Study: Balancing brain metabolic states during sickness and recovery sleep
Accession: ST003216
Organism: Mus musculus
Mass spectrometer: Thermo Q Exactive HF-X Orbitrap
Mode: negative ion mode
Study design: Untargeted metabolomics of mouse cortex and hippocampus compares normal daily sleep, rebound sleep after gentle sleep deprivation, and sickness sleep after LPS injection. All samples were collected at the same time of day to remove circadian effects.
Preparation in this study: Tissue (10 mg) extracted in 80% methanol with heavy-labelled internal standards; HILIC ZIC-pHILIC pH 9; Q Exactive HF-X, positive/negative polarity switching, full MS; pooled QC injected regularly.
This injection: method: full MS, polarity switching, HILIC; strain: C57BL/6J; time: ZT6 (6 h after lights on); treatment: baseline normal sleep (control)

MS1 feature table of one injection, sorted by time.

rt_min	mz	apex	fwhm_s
4.71	148.052	3.9e5	8
4.71	145.052	3.7e5	6
4.71	111.056	3.7e5	7
4.71	120.057	3.5e5	12
4.71	150.067	3.4e5	7
4.71	138.067	3.2e5	7
4.71	133.052	2.8e5	14
4.71	105.046	2.6e5	9
4.71	130.041	2.5e5	21
4.71	81.046	2.5e5	8
4.71	186.078	2.1e5	8
4.71	131.036	2.0e5	15
4.71	159.068	1.7e5	7
4.71	157.052	1.5e5	7
4.71	175.062	1.4e5	9
4.71	146.072	1.4e5	10
4.73	123.022	7.4e5	12
4.73	161.063	5.2e5	11
4.75	69.035	8.4e5	9
4.77	121.029	3.8e6	9
4.79	136.069	3.0e6	5
4.79	112.985	7.2e5	27
4.79	180.146	2.6e5	16
4.83	76.970	5.5e5	17
4.85	106.041	2.5e6	8
4.85	107.036	7.2e5	6
4.85	94.990	2.8e5	7
4.86	116.928	3.1e6	7
4.86	102.056	6.5e5	97
4.88	84.009	1.1e6	29
4.88	95.980	6.4e5	38
4.90	317.017	2.7e5	18
4.94	115.040	9.2e5	34
4.96	106.041	3.6e6	5
4.98	73.029	2.0e6	23
5.02	255.233	3.1e6	11
5.04	121.029	3.7e6	9
5.04	106.041	3.3e6	5
5.04	143.108	3.1e6	11
5.04	129.092	2.4e6	11
5.04	199.170	8.5e5	33
5.04	163.062	2.8e5	6
5.04	76.988	1.4e5	7
5.05	138.020	3.5e6	11
5.07	151.040	6.4e5	26
5.13	75.009	5.7e5	122
5.13	76.970	5.2e5	9
5.13	166.050	1.4e5	49
5.17	94.990	2.5e5	12
5.19	173.095	1.3e6	16
5.19	156.075	3.9e5	16
5.24	138.020	3.3e6	10
5.24	143.108	3.1e6	10
5.24	129.092	2.4e6	10
5.26	93.034	3.4e6	10
5.26	112.986	7.2e5	24
5.28	255.233	3.3e6	11
5.28	283.264	2.5e6	23
5.28	73.029	2.1e6	14
5.28	123.021	2.3e5	8
5.30	84.009	1.3e6	43
5.30	151.040	6.4e5	20
5.30	99.009	3.1e5	39
5.30	166.052	2.7e5	7
5.30	174.957	1.9e5	18
5.32	235.082	1.5e6	33
5.32	115.040	9.5e5	84
5.36	83.025	7.3e5	41
5.38	106.041	3.0e6	20
5.38	236.086	1.6e5	31
5.43	93.035	3.7e6	15
5.47	76.970	5.7e5	8
5.49	107.036	1.4e6	11
5.49	118.041	2.5e5	23
5.49	175.062	2.1e5	8
5.49	149.047	1.5e5	10
5.53	106.041	3.7e6	7
5.53	132.057	9.2e5	10
5.53	121.052	6.2e5	11
5.53	163.062	5.5e5	11
5.53	148.052	4.6e5	11
5.53	145.052	4.2e5	10
5.53	133.052	3.8e5	9
5.53	120.057	3.4e5	10
5.53	134.036	3.4e5	11
5.53	171.068	3.4e5	8
5.53	147.068	2.9e5	9
5.53	150.067	2.9e5	13
5.53	157.052	2.6e5	7
5.53	122.036	2.6e5	23
5.53	177.078	2.6e5	9
5.53	130.041	2.5e5	10
5.53	159.068	2.3e5	13
5.53	131.036	2.3e5	11
5.53	162.067	2.0e5	14
5.53	105.046	1.9e5	22
5.53	186.079	1.8e5	9
5.53	173.083	1.7e5	9
5.53	107.025	1.5e5	11
5.53	189.078	1.5e5	16
5.53	198.078	1.4e5	13
5.53	172.063	1.4e5	11
5.55	139.016	1.4e5	14
5.57	174.957	2.2e5	14
5.59	102.056	6.6e5	42
5.59	108.020	1.5e5	23
5.64	143.108	3.3e6	10
5.64	123.022	3.2e5	23
5.68	95.980	7.0e5	53
5.68	151.040	6.5e5	22
5.70	112.985	7.1e5	14
5.70	148.052	3.5e5	7
5.70	145.052	2.8e5	9
5.70	136.051	2.3e5	7
5.72	132.057	5.5e5	7
5.72	133.052	1.4e5	8
5.74	106.041	1.6e6	3
5.74	166.994	9.6e5	103
5.74	107.036	8.3e5	6
5.74	91.030	2.2e5	8
5.76	94.990	3.3e5	13
5.78	379.056	2.0e5	30
5.79	143.108	3.1e6	5
5.81	123.022	3.7e5	9
5.83	121.029	3.7e6	7
5.83	73.029	2.1e6	58
5.83	132.057	5.8e5	5
5.83	82.041	2.9e5	7
5.85	76.970	6.2e5	23
5.85	132.030	4.3e5	31
5.87	78.919	4.0e5	23
5.89	112.986	6.5e5	7
5.89	123.021	4.7e5	5
5.89	80.917	4.5e5	22
5.89	254.882	2.3e5	20
5.89	252.884	2.1e5	18
5.93	138.020	3.5e6	9
5.93	107.036	2.4e6	5
5.93	106.041	1.8e6	9
5.93	132.057	1.1e6	5
5.93	121.052	8.4e5	7
5.93	163.062	7.6e5	5
5.93	85.029	6.9e5	26
5.93	145.052	5.7e5	7
5.93	133.052	4.8e5	7
5.93	148.052	4.8e5	5
5.93	136.052	3.8e5	5
5.93	175.062	3.3e5	8
5.93	122.036	3.2e5	7
5.93	118.041	3.2e5	8
5.93	134.036	3.2e5	5
5.93	150.067	2.8e5	6
5.93	177.078	2.8e5	9
5.93	131.036	2.7e5	14
5.93	108.020	2.5e5	8
5.93	91.030	2.1e5	8
5.93	147.068	1.9e5	10
5.93	186.078	1.9e5	9
5.93	149.047	1.8e5	11
5.93	121.041	1.6e5	14
5.93	105.046	1.5e5	7
5.93	152.046	1.5e5	11
5.93	110.036	1.4e5	11
5.93	130.041	1.3e5	17
5.98	317.100	2.8e5	30
6.00	89.024	1.5e6	26
6.00	112.985	5.9e5	9
6.00	136.101	4.9e5	14
6.02	172.958	1.1e6	33
6.02	102.056	7.3e5	32
6.02	78.959	5.2e5	35
6.02	132.057	4.6e5	7
6.02	121.052	2.9e5	6
6.04	147.030	1.9e5	60
6.06	84.009	1.2e6	34
6.10	93.034	3.8e6	27
6.10	138.020	3.5e6	8
6.10	143.108	3.3e6	19
6.10	219.175	2.9e6	81
6.10	129.092	2.5e6	34
6.12	95.980	7.8e5	20
6.12	123.022	5.7e5	9
6.14	303.011	3.2e5	29
6.17	121.029	3.8e6	3
6.17	166.057	1.6e5	24
6.17	199.042	1.4e5	14
6.19	129.092	2.7e6	14
6.21	138.020	3.8e6	8
6.21	87.045	3.4e6	25
6.21	194.906	2.7e6	27
6.21	78.959	5.2e5	15
6.23	143.108	3.3e6	8
6.23	255.233	2.1e6	120
6.23	147.030	2.3e5	11
6.23	221.020	1.4e5	27
6.27	206.047	1.8e5	76
6.27	105.936	1.4e5	50
6.29	170.997	9.2e5	197
6.31	93.034	3.8e6	20
6.31	377.142	3.6e5	103
